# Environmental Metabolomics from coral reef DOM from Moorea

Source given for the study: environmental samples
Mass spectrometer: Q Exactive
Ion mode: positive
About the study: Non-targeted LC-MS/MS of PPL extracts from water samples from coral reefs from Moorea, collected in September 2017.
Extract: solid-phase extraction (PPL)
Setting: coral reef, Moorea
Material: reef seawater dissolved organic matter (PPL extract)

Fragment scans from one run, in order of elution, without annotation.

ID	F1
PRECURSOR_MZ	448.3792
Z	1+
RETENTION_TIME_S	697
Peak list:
81.070,0.03
95.086,0.04
109.101,0.08
119.086,0.03
137.096,0.03
154.123,0.40
156.139,0.03
186.149,1.00
398.342,0.03
416.353,0.07
448.380,0.39

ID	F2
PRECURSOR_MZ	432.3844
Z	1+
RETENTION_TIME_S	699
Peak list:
81.070,0.10
83.086,0.07
91.054,0.06
93.070,0.87
95.086,0.09
97.101,0.08
103.039,0.05
105.070,0.08
107.086,0.15
109.101,0.12
110.097,0.11
119.085,0.11
121.101,0.07
133.101,1.00
136.112,0.11
150.128,0.19
151.112,0.40
168.139,0.44
170.154,0.06
247.240,0.06
265.252,0.07
282.279,0.26

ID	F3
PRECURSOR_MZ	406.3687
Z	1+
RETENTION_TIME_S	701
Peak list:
81.070,0.07
88.076,0.02
91.054,0.07
93.070,1.00
98.097,0.12
105.070,0.05
107.086,0.09
109.101,0.05
110.097,0.17
124.112,0.03
125.096,0.07
133.101,0.82
142.123,0.10
150.128,0.14
151.112,0.63
168.139,0.37
256.264,0.78

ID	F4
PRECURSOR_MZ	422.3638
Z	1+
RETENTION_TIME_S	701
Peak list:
81.070,0.21
83.086,0.09
95.085,0.04
98.097,0.12
101.060,0.04
111.080,0.07
112.075,0.02
123.117,0.05
126.092,0.53
140.107,0.16
140.143,0.12
141.091,0.05
158.118,1.00
158.154,0.86

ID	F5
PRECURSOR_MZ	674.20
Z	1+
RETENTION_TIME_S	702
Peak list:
91.058,0.24
107.052,0.04
107.086,0.03
163.061,0.04
167.056,0.04
181.071,0.30
199.169,0.04
223.064,0.12
225.043,0.04
237.080,1.00
253.075,0.31
285.009,0.05
297.047,0.09
299.062,0.14
322.143,0.03
355.071,0.14
359.029,0.13
371.065,0.30
418.994,0.04
445.083,0.10
465.926,0.03
593.119,0.11

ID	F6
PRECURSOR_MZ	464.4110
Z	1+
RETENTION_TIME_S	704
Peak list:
81.070,0.07
84.081,0.03
91.054,0.06
93.070,0.31
95.086,0.04
101.060,0.03
105.070,0.04
107.086,0.04
119.086,0.04
123.081,0.03
125.096,0.03
133.101,0.25
135.117,0.04
147.117,0.04
151.112,0.16
154.123,0.05
165.128,0.03
168.138,0.05
182.154,1.00
200.165,0.84
282.278,0.03
446.399,0.09

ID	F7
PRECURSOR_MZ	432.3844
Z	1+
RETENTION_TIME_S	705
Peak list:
81.070,0.10
83.086,0.04
91.054,0.08
93.070,1.00
95.086,0.04
97.101,0.04
98.097,0.14
105.070,0.07
107.086,0.10
109.101,0.07
110.097,0.18
121.101,0.03
125.096,0.04
133.101,0.79
135.117,0.04
150.128,0.12
151.112,0.58
168.139,0.42
247.242,0.04
265.253,0.04
282.279,0.16
432.385,0.22

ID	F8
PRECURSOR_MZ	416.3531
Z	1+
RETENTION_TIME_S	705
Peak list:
81.070,0.05
89.060,0.07
91.054,0.07
93.070,0.36
95.086,0.26
107.086,0.07
109.101,0.08
111.081,0.06
119.086,0.37
121.101,0.05
134.097,0.33
135.080,0.09
136.112,0.32
137.096,0.22
151.097,0.08
152.071,0.29
152.108,0.21
154.123,1.00
156.140,0.04
213.821,0.04
263.237,0.05
375.270,0.05

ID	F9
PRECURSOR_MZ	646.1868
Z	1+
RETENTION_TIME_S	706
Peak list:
91.058,0.58
149.045,0.06
167.056,0.18
223.064,0.31
225.043,0.73
227.023,0.15
237.080,0.05
243.071,0.04
268.979,0.06
281.051,0.10
285.009,0.38
297.046,0.05
299.061,1.00
303.021,0.05
313.077,0.06
344.978,0.07
355.070,0.95
359.029,0.53
373.082,0.12
415.038,0.05
418.997,0.09
429.089,0.54

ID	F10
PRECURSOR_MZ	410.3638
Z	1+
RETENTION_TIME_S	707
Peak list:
81.070,0.02
95.086,0.14
97.101,0.08
123.081,0.03
140.107,0.43
172.133,1.00

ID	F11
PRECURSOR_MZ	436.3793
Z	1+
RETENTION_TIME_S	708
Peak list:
81.070,0.03
95.086,0.25
97.101,0.12
112.112,0.04
122.097,0.03
123.081,0.05
140.107,0.52
172.133,1.00
436.385,0.13

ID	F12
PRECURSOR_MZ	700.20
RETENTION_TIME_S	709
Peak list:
91.058,0.77
149.045,0.13
167.056,0.32
223.064,0.25
225.043,0.37
237.080,0.34
268.978,0.12
285.010,0.55
293.087,0.83
297.047,0.47
299.062,0.55
339.003,0.43
353.055,0.42
355.071,0.59
359.029,0.50
367.107,0.20
371.101,0.12
373.043,0.10
427.074,1.00
429.088,0.06
443.104,0.23
501.092,0.17

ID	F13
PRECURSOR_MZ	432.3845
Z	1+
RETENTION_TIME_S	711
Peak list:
81.070,0.10
91.054,0.10
93.070,1.00
95.086,0.09
97.101,0.07
98.097,0.08
105.070,0.10
107.086,0.15
108.081,0.07
109.101,0.12
110.097,0.22
121.101,0.09
125.096,0.07
133.101,0.77
138.128,0.08
150.128,0.16
151.112,0.53
153.128,0.11
168.103,0.09
168.139,0.69
265.252,0.06
282.280,0.20

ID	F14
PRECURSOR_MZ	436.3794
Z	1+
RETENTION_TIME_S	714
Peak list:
81.070,0.09
83.086,0.02
89.060,0.03
95.086,0.19
97.101,0.06
123.081,0.03
140.107,0.29
154.159,0.07
172.134,0.67
172.170,1.00

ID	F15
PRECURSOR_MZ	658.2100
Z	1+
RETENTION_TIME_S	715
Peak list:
91.058,0.29
107.052,0.05
167.056,0.08
181.071,0.05
221.084,0.03
223.064,0.07
225.043,0.06
227.201,0.04
237.080,1.00
239.095,0.12
253.074,0.06
268.978,0.05
281.052,0.03
285.010,0.33
299.062,0.26
303.020,0.03
313.077,0.05
327.093,0.12
355.070,0.99
359.029,0.05
373.081,0.11
418.996,0.06

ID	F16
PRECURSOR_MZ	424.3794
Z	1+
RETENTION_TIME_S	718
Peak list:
89.060,0.06
109.101,0.10
137.096,0.03
154.123,0.67
186.149,1.00

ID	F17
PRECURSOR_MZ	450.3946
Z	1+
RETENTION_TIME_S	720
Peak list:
95.086,0.04
109.101,0.13
119.086,0.03
136.112,0.02
137.096,0.05
154.123,0.69
186.149,1.00
418.368,0.03

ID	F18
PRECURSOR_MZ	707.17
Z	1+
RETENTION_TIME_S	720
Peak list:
91.057,0.30
93.054,0.05
167.056,0.06
223.064,0.05
225.063,0.05
286.010,0.05
287.007,0.10
288.007,0.07
300.060,0.07
301.060,0.13
302.059,0.09
356.072,0.09
357.068,0.16
358.069,0.16
359.067,0.10
360.028,0.06
360.068,0.06
361.027,0.13
362.028,0.12
363.024,0.06
587.415,0.16
707.166,1.00

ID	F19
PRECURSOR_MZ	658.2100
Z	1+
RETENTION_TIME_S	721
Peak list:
89.060,0.04
91.058,0.33
101.060,0.04
167.055,0.04
181.071,0.04
223.064,0.16
225.043,0.14
227.201,0.43
237.079,1.00
253.074,0.48
268.980,0.03
285.009,0.31
285.036,0.03
299.062,0.37
311.098,0.04
332.028,0.03
355.070,0.79
359.028,0.23
371.102,0.09
373.082,0.09
429.088,0.12
561.397,0.08

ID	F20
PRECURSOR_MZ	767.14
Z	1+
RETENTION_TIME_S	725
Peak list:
91.058,0.21
92.057,0.04
93.054,0.03
97.056,0.03
97.911,0.03
167.056,0.07
167.114,0.03
169.054,0.04
287.007,0.03
299.062,0.05
301.058,0.03
302.061,0.04
357.066,0.06
358.068,0.06
362.030,0.04
371.164,0.03
420.991,0.06
421.996,0.04
469.724,0.03
619.962,0.04
767.138,1.00

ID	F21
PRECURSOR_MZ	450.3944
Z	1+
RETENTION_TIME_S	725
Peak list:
95.086,0.04
109.101,0.10
119.085,0.02
137.096,0.04
154.123,0.58
186.149,1.00
418.369,0.03

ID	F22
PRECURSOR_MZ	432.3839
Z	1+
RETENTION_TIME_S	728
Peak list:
81.070,0.04
91.054,0.20
93.070,0.39
95.086,0.05
107.086,0.05
109.065,0.03
109.101,0.03
110.097,0.04
117.070,0.02
119.086,0.76
121.101,0.02
123.080,0.02
125.096,0.04
133.101,0.04
136.112,1.00
138.128,0.03
151.112,0.36
168.139,0.44
282.280,0.03
400.358,0.09

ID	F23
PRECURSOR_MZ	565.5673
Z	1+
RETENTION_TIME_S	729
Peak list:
281.295,0.32
282.279,1.00
299.306,0.22
309.326,0.32
310.310,0.97
327.337,0.23
565.567,0.15

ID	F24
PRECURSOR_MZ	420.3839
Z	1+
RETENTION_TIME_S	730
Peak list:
79.054,0.21
80.948,0.02
81.070,0.05
85.065,0.02
93.070,0.04
95.086,0.06
97.065,0.02
107.086,0.28
109.102,0.04
121.101,0.06
124.112,0.67
138.128,0.36
139.112,1.00
154.123,0.03
155.126,0.02
156.033,0.04
156.139,0.21
388.358,0.11

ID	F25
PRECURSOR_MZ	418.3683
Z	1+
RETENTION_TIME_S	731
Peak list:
81.070,0.05
83.086,0.04
85.065,0.02
91.054,0.11
93.070,0.33
95.086,0.21
97.101,0.03
107.086,0.02
109.101,0.10
110.097,0.09
111.081,0.05
111.117,0.02
119.086,0.33
121.101,0.03
122.097,0.02
136.112,0.31
137.096,0.19
154.123,1.00
247.242,0.03
265.253,0.03
282.279,0.15

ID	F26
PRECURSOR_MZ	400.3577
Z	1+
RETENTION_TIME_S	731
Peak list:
81.070,0.03
91.054,0.12
93.070,0.10
95.086,0.02
109.102,0.03
119.086,1.00
136.112,0.34
282.279,0.03

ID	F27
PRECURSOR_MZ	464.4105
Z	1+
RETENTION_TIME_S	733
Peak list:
81.070,0.04
91.054,0.02
119.086,0.03
121.101,0.02
123.117,0.02
133.101,0.03
136.112,0.03
151.112,0.02
168.139,0.86
200.165,1.00
432.384,0.09

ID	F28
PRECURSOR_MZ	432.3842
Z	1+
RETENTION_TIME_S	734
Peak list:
79.054,0.02
81.070,0.03
90.977,0.02
91.054,0.19
93.070,0.37
95.085,0.03
109.065,0.02
109.101,0.02
110.096,0.05
117.070,0.02
119.086,0.74
121.101,0.03
125.096,0.02
133.101,0.03
136.112,1.00
138.128,0.05
151.112,0.37
168.138,0.49
400.357,0.07

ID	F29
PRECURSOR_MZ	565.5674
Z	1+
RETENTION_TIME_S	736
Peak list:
281.295,0.33
282.279,0.97
299.306,0.24
309.326,0.29
310.310,1.00
327.337,0.20
565.564,0.13

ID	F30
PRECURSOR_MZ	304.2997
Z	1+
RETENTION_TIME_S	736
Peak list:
80.050,0.18
91.054,0.01
304.300,1.00

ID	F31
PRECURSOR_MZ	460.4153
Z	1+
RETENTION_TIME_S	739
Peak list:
81.070,0.16
83.086,0.04
91.054,0.08
93.070,1.00
95.086,0.04
97.101,0.06
98.097,0.33
105.070,0.06
107.086,0.14
109.101,0.08
110.097,0.18
121.101,0.05
133.101,0.90
135.117,0.04
150.128,0.18
151.112,0.73
168.139,0.43
275.273,0.05
293.284,0.05
310.311,0.19
390.374,0.05

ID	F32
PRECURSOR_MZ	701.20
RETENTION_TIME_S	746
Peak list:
91.058,0.34
149.045,0.05
156.175,0.20
167.056,0.17
168.056,0.04
181.071,0.08
223.065,0.04
225.043,0.10
226.045,0.04
237.080,1.00
238.080,0.51
239.094,0.08
285.010,0.09
286.010,0.05
299.062,0.13
300.063,0.06
355.070,0.09
356.071,0.12
359.029,0.29
360.030,0.26
429.089,0.12
430.090,0.25

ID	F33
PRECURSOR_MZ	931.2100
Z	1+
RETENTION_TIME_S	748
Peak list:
91.057,0.29
92.057,0.03
167.056,0.06
193.116,0.03
223.065,0.05
285.009,0.05
286.012,0.04
287.008,0.03
299.062,0.15
300.063,0.05
301.061,0.14
303.060,0.04
355.069,0.04
356.071,0.12
357.069,0.13
358.069,0.12
359.029,0.05
359.068,0.05
360.028,0.03
361.027,0.06
372.102,0.03
931.209,1.00

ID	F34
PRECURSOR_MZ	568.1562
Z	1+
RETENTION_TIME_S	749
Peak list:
91.057,0.35
107.052,0.08
149.045,0.14
163.061,0.34
167.056,0.40
181.071,0.83
225.044,0.03
237.080,0.12
239.096,0.04
281.051,0.03
283.031,0.10
297.046,0.41
299.062,0.34
344.977,0.78
357.013,0.04
359.028,0.07
371.067,0.04
415.037,0.54
418.995,0.05
431.030,0.08
433.046,0.04
519.103,1.00

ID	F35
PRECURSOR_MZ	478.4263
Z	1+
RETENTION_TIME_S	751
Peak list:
81.070,0.04
95.086,0.02
135.117,0.03
147.117,0.02
182.154,0.85
214.181,1.00
446.400,0.07

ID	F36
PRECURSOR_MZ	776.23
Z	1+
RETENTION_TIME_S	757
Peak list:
91.057,0.92
149.045,0.14
167.056,0.34
223.064,0.34
225.043,0.34
227.022,0.07
239.095,0.07
268.978,0.13
281.051,0.11
283.030,0.08
285.009,0.75
297.082,0.08
299.061,0.99
303.020,0.08
341.018,0.06
342.997,0.07
344.977,0.06
355.070,1.00
359.029,0.66
371.101,0.27
373.081,0.12
429.089,0.24

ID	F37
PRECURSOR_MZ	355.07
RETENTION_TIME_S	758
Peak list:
75.027,0.02
82.945,0.08
90.977,0.07
91.058,1.00
93.037,0.02
114.074,0.09
268.979,0.19
285.010,0.88
303.021,0.14
355.070,0.63

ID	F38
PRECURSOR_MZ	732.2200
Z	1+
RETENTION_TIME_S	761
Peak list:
91.057,0.15
167.056,0.06
181.071,0.03
223.064,0.09
225.043,0.06
237.080,1.00
238.080,0.15
239.077,0.16
253.074,0.30
268.978,0.02
281.051,0.02
285.010,0.13
299.062,0.21
311.098,0.04
355.070,0.26
359.029,0.17
371.102,0.04
373.081,0.03
429.089,0.11

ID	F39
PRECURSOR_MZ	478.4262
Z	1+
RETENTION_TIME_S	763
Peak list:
95.086,0.03
109.101,0.10
119.086,0.03
137.096,0.04
154.123,0.63
186.149,1.00
446.401,0.04

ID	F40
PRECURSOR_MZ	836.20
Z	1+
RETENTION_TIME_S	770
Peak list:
91.057,1.00
114.073,0.08
149.045,0.17
167.056,0.53
221.085,0.07
223.064,0.27
225.043,0.34
239.095,0.16
268.978,0.08
281.051,0.10
285.009,0.49
299.062,0.79
344.977,0.12
355.071,0.93
359.030,0.47
373.081,0.12
415.039,0.14
418.996,0.52
429.090,0.17
475.004,0.24
489.053,0.13
563.073,0.11

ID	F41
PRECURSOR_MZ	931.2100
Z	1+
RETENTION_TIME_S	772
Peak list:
91.057,0.20
125.034,0.03
145.998,0.03
167.056,0.05
179.886,0.03
223.065,0.11
225.043,0.05
226.043,0.03
227.040,0.04
285.010,0.06
287.006,0.11
299.063,0.06
300.062,0.12
301.060,0.15
302.061,0.04
355.071,0.11
356.072,0.12
357.067,0.11
358.068,0.06
359.028,0.04
361.028,0.05
931.205,1.00

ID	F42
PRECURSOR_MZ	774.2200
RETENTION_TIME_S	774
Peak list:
91.057,0.10
149.045,0.04
163.061,0.03
167.056,0.11
181.071,0.06
210.186,0.20
211.189,0.09
223.064,0.06
225.044,0.06
227.212,0.03
237.079,1.00
239.095,0.06
285.010,0.04
293.087,0.03
299.062,0.25
311.097,0.04
344.977,0.03
355.069,0.07
359.030,0.11
367.107,0.03
415.036,0.03
429.088,0.02

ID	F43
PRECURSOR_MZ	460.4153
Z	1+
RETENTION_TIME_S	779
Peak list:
81.070,0.04
91.054,0.19
93.070,0.33
95.086,0.04
107.086,0.02
110.097,0.04
119.086,0.71
121.101,0.03
125.096,0.03
136.112,1.00
138.128,0.03
151.112,0.29
168.139,0.41
428.390,0.07

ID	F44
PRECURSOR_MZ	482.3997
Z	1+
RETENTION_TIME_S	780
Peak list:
79.054,0.07
81.070,0.60
91.054,0.04
93.070,0.16
94.065,0.03
95.086,0.24
105.070,0.09
107.086,0.20
108.081,0.13
109.101,0.19
119.085,0.17
121.101,0.13
123.117,0.04
124.076,0.06
133.101,0.06
135.117,0.09
137.132,0.06
138.091,0.14
149.133,0.09
227.201,0.20
414.340,0.03
482.398,1.00

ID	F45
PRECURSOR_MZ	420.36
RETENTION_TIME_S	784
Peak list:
80.948,0.19
90.977,0.21
158.964,0.10
216.923,0.10
226.952,0.06
420.363,1.00
